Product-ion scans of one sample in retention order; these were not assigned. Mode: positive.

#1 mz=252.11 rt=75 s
#m/z, Int.
134.081, 100
104.070, 41
176.974, 41
211.989, 25
146.081, 23
132.102, 23
207.992, 15
122.081, 15
230.000, 14
142.047, 13
118.086, 10
125.953, 9
130.086, 9
120.101, 9
116.070, 9
132.065, 5
128.071, 5
202.990, 5
158.081, 4
148.919, 4
181.979, 4
177.978, 4
109.958, 4
128.953, 4
182.963, 3
233.995, 3
97.958, 3
56.050, 3

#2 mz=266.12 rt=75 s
#m/z, Int.
134.081, 100
104.070, 86
122.081, 73
132.065, 73
146.081, 40
116.071, 8
128.070, 8
133.069, 8
105.074, 7
135.085, 7
164.049, 4
161.092, 4
56.050, 3
219.091, 3

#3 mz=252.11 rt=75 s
#m/z, Int.
134.081, 100
176.974, 37
104.070, 35
211.990, 30
132.102, 22
146.081, 19
122.081, 19
207.993, 15
142.047, 15
137.953, 13
125.953, 11
130.086, 11
233.971, 11
230.000, 11
202.991, 10
132.066, 10
181.979, 10
116.071, 9
148.919, 9
158.964, 8
118.086, 8
178.039, 5
164.953, 5
56.050, 5
120.102, 5
160.980, 5
97.958, 4
182.963, 4

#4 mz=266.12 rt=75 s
#m/z, Int.
134.081, 100
104.070, 86
132.065, 73
122.081, 66
146.081, 40
135.085, 9
116.071, 8
128.071, 8
133.069, 7
105.074, 7
164.049, 6
56.050, 5
161.092, 4
219.091, 2
98.060, 2

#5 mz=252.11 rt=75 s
#m/z, Int.
134.081, 100
176.974, 40
104.071, 37
211.989, 37
132.102, 21
146.081, 20
207.993, 18
202.990, 15
122.081, 15
230.000, 14
142.047, 13
182.963, 11
118.086, 10
130.086, 10
125.953, 10
116.070, 9
233.971, 9
56.050, 8
148.919, 8
181.979, 8
120.102, 8
137.952, 8
178.038, 7
233.995, 4
177.978, 4
160.980, 4
233.113, 3
132.066, 3

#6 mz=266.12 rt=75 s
#m/z, Int.
134.081, 100
104.070, 88
132.065, 72
122.081, 70
146.081, 43
164.049, 8
116.070, 8
128.070, 8
135.085, 7
133.069, 7
105.074, 6
219.092, 4
56.050, 4
161.092, 3
57.034, 2
86.060, 2

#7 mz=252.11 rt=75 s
#m/z, Int.
134.081, 100
176.974, 48
104.071, 44
211.990, 41
146.081, 27
207.992, 22
122.081, 21
181.979, 18
230.000, 18
125.953, 16
132.102, 16
202.990, 14
142.047, 14
132.065, 14
182.963, 11
164.952, 11
137.953, 10
130.086, 9
148.919, 6
116.070, 6
56.050, 5
233.996, 5
148.969, 5
128.071, 5
158.080, 4
120.102, 4
178.039, 4
233.972, 4

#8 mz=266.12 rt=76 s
#m/z, Int.
134.081, 100
104.070, 84
132.065, 74
122.081, 64
146.081, 39
164.050, 8
135.085, 8
116.071, 7
133.069, 7
105.074, 7
128.070, 7
219.091, 5
56.050, 4
161.092, 3

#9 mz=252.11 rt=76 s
#m/z, Int.
134.081, 100
176.974, 56
211.989, 52
104.070, 37
122.081, 20
125.953, 19
146.081, 19
230.000, 18
207.992, 17
181.979, 16
132.102, 15
202.990, 14
142.047, 12
182.963, 12
148.919, 11
137.953, 11
178.038, 10
164.953, 10
56.050, 9
233.971, 9
132.065, 6
160.979, 6
116.070, 5
128.953, 5
148.969, 5
120.102, 5
128.071, 4
234.098, 4

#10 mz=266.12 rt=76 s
#m/z, Int.
134.081, 100
104.071, 85
132.065, 77
122.081, 54
146.081, 33
164.049, 10
135.085, 9
133.069, 8
116.071, 7
105.074, 7
128.071, 6
56.050, 5
161.092, 4
219.092, 4
57.034, 2
248.113, 2

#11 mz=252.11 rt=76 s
#m/z, Int.
134.081, 100
176.974, 97
211.989, 71
104.071, 63
146.081, 34
125.953, 29
181.979, 27
202.990, 25
230.000, 24
207.993, 22
142.048, 20
182.963, 20
164.953, 18
178.039, 18
122.081, 16
56.050, 15
137.953, 14
132.102, 14
160.979, 9
233.972, 9
148.919, 9
132.065, 8
178.976, 8
233.995, 8
158.965, 6
128.071, 6
118.086, 6
148.968, 6

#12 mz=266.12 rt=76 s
#m/z, Int.
134.081, 100
104.071, 89
132.065, 73
122.081, 58
146.081, 34
164.050, 13
135.085, 9
116.071, 8
133.069, 8
105.074, 6
128.070, 6
219.092, 6
161.092, 4
56.050, 4
220.076, 3
181.077, 3
247.129, 2
201.081, 2

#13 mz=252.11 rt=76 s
#m/z, Int.
134.081, 100
176.974, 89
104.071, 73
211.989, 59
146.081, 36
207.992, 31
181.979, 31
125.953, 30
229.999, 29
122.081, 26
202.990, 25
178.039, 23
142.048, 22
137.953, 18
56.050, 15
182.963, 14
164.952, 13
128.070, 9
233.972, 9
211.971, 8
148.919, 8
178.975, 8
132.065, 8
160.028, 7
206.034, 7
130.086, 7
132.102, 7
177.979, 6

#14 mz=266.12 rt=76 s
#m/z, Int.
134.081, 100
104.070, 84
132.065, 76
122.081, 50
146.081, 33
164.049, 17
135.085, 11
219.092, 9
105.074, 8
133.069, 8
116.070, 8
128.071, 6
161.092, 4
56.050, 4
220.076, 4
57.034, 3
201.082, 3
181.076, 3
182.060, 3
207.019, 2
98.060, 2

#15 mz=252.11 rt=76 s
#m/z, Int.
176.974, 100
134.081, 95
104.070, 77
211.989, 73
207.992, 40
146.081, 39
142.047, 35
181.978, 34
202.990, 32
178.039, 31
125.953, 23
122.081, 23
230.000, 22
164.952, 22
182.964, 21
137.953, 17
233.972, 16
132.065, 10
160.980, 10
172.978, 9
211.971, 9
148.918, 9
56.050, 9
130.086, 8
128.070, 8
160.029, 7
116.071, 7
178.974, 7

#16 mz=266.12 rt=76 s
#m/z, Int.
134.081, 100
104.071, 86
132.065, 72
122.081, 46
146.081, 29
164.050, 17
135.085, 9
219.092, 8
116.071, 8
133.069, 7
128.070, 6
105.074, 6
56.050, 4
161.092, 4
207.019, 4
220.076, 3
182.060, 3
249.102, 2
181.076, 2
57.034, 2
86.060, 2

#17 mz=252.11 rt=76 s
#m/z, Int.
176.974, 100
211.989, 87
104.070, 82
134.081, 80
146.081, 46
207.992, 37
230.000, 34
181.979, 31
142.048, 31
178.039, 31
202.990, 30
125.953, 29
137.953, 27
122.081, 25
56.050, 20
233.973, 14
148.919, 12
132.065, 12
160.979, 11
234.097, 11
164.952, 11
182.963, 11
128.071, 10
97.958, 10
206.035, 9
161.029, 8
167.999, 8
233.996, 8

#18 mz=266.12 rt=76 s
#m/z, Int.
134.081, 100
104.071, 84
132.065, 73
122.081, 55
146.081, 33
164.050, 29
219.092, 13
135.085, 8
116.070, 7
133.069, 7
105.074, 6
128.071, 6
220.076, 5
207.019, 4
181.076, 4
161.092, 4
56.050, 4
182.060, 4
201.082, 3
249.103, 3
57.034, 2

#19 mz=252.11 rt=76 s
#m/z, Int.
134.081, 100
211.990, 92
176.974, 90
104.071, 70
125.953, 47
146.081, 42
178.038, 35
207.993, 33
137.953, 32
142.047, 27
230.001, 27
202.990, 26
181.979, 25
182.963, 23
122.081, 23
164.952, 20
160.980, 19
148.919, 18
128.071, 18
233.972, 16
132.102, 12
56.050, 12
206.033, 12
233.996, 10
132.065, 9
177.978, 9
161.030, 9
148.968, 9

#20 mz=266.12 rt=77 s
#m/z, Int.
134.081, 100
104.071, 84
132.065, 74
122.081, 55
146.081, 34
164.050, 30
219.092, 14
135.085, 9
116.071, 7
105.074, 6
133.069, 6
220.076, 6
128.071, 5
181.076, 5
207.019, 4
161.092, 4
56.050, 4
201.082, 4
182.060, 4
249.102, 3
193.076, 2
86.060, 2

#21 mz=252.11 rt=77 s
#m/z, Int.
211.990, 100
176.974, 93
134.081, 87
104.070, 79
207.992, 54
146.081, 53
178.039, 51
125.953, 38
142.047, 35
230.000, 30
181.979, 28
164.952, 26
148.919, 25
233.971, 22
206.033, 22
128.071, 22
122.081, 21
182.965, 18
132.066, 12
178.975, 12
137.953, 11
160.029, 11
132.102, 10
160.979, 10
202.990, 10
56.050, 9
196.049, 9
233.995, 9

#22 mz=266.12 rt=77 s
#m/z, Int.
134.081, 100
104.071, 82
132.065, 68
122.081, 53
164.050, 48
146.081, 36
219.092, 24
116.071, 9
181.076, 9
220.076, 8
135.085, 8
207.018, 8
249.102, 7
201.081, 7
133.069, 7
182.060, 6
105.074, 5
128.070, 5
56.050, 5
193.077, 4
161.092, 4
98.060, 2
144.063, 2
174.992, 2
86.060, 2

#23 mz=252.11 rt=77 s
#m/z, Int.
176.974, 100
104.071, 94
211.990, 89
134.081, 68
178.038, 65
146.081, 55
142.047, 50
207.993, 49
125.953, 46
230.001, 40
233.972, 34
202.990, 34
206.034, 32
181.979, 30
137.953, 29
132.065, 28
122.081, 25
128.070, 14
196.049, 14
148.919, 14
160.029, 13
164.953, 13
182.963, 12
148.077, 11
172.979, 11
56.050, 11
233.996, 10
178.974, 10

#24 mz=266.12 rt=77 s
#m/z, Int.
134.081, 100
104.070, 80
132.065, 74
164.050, 54
122.081, 54
146.081, 34
219.092, 26
207.018, 10
220.076, 10
181.076, 9
116.071, 8
135.085, 8
105.074, 7
182.061, 7
133.069, 7
249.103, 7
201.081, 7
128.070, 6
144.063, 4
193.075, 4
161.092, 4
235.984, 3
56.050, 2
174.993, 2

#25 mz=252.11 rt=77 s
#m/z, Int.
211.989, 100
176.974, 96
134.081, 89
104.071, 82
178.039, 78
146.081, 63
142.047, 58
207.992, 52
230.000, 44
233.972, 34
202.990, 32
206.033, 31
125.953, 31
160.028, 31
148.919, 31
182.963, 29
181.979, 17
196.049, 15
128.070, 15
132.066, 14
122.082, 13
211.971, 13
233.995, 13
203.961, 12
56.050, 12
161.030, 12
137.953, 10
148.969, 9

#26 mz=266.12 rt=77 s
#m/z, Int.
134.081, 100
104.071, 88
132.065, 69
164.050, 67
122.081, 50
146.081, 35
219.092, 29
181.076, 14
207.019, 13
220.076, 13
182.060, 12
116.071, 8
135.085, 8
249.102, 7
201.081, 7
105.074, 7
133.069, 6
128.071, 6
56.050, 5
193.076, 5
144.063, 4
203.958, 4
235.983, 4
161.092, 4
148.097, 3
219.953, 2
171.071, 2
247.984, 2

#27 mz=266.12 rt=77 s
#m/z, Int.
134.081, 100
104.071, 87
164.050, 86
132.065, 67
122.081, 53
219.092, 36
146.081, 33
181.076, 15
220.076, 15
207.019, 13
182.060, 12
249.102, 11
135.085, 10
116.071, 9
201.081, 9
133.069, 8
105.074, 8
203.957, 7
193.077, 7
235.983, 7
56.050, 6
128.070, 6
144.063, 5
171.071, 4
148.097, 3
118.086, 3
146.039, 3
71.049, 2

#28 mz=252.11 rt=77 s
#m/z, Int.
178.038, 100
134.081, 95
104.070, 86
211.989, 83
176.974, 74
207.993, 58
146.081, 56
142.047, 52
206.033, 38
122.081, 35
132.066, 33
230.000, 31
132.102, 31
160.028, 29
202.991, 26
148.918, 25
56.050, 16
182.963, 16
125.952, 15
128.070, 15
233.971, 15
161.029, 14
160.979, 14
216.087, 14
100.076, 13
181.979, 12
149.045, 11
196.049, 11

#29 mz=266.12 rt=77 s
#m/z, Int.
134.081, 100
164.050, 100
104.070, 89
132.065, 71
122.081, 56
219.092, 48
146.081, 36
207.018, 17
181.076, 16
220.076, 16
182.060, 14
201.081, 12
249.102, 12
116.071, 8
135.085, 8
193.076, 8
133.069, 8
105.074, 6
144.063, 6
235.984, 6
128.070, 6
56.050, 6
203.958, 6
171.070, 5
148.097, 4
161.092, 4
174.992, 4
146.039, 3

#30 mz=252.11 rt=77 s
#m/z, Int.
178.039, 100
104.071, 79
146.081, 69
134.081, 67
176.974, 54
211.990, 46
207.992, 45
122.081, 39
142.047, 37
206.033, 26
181.979, 23
230.000, 23
125.953, 22
132.065, 14
148.918, 14
128.070, 14
233.971, 13
167.055, 12
132.102, 12
196.050, 11
160.029, 10
182.963, 10
100.076, 9
202.990, 9
98.060, 9
56.050, 8
161.030, 8
137.952, 7

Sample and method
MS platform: Dionex UltiMate 3000 RSLC System (Thermo)
Study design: Genomic DNA from E. coli with (Dam+) or without (Dam-) adenine methyltransferase and from Xenopus laevis testes was analysed for N6-methyl-deoxyadenosine. Water controls and deoxyadenosine and methyl-deoxyadenosine standards were included.
Run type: blank
Data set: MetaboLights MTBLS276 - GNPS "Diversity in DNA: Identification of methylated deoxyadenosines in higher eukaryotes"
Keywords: blank, Escherichia coli, Xenopus laevis, reference compound
Accession: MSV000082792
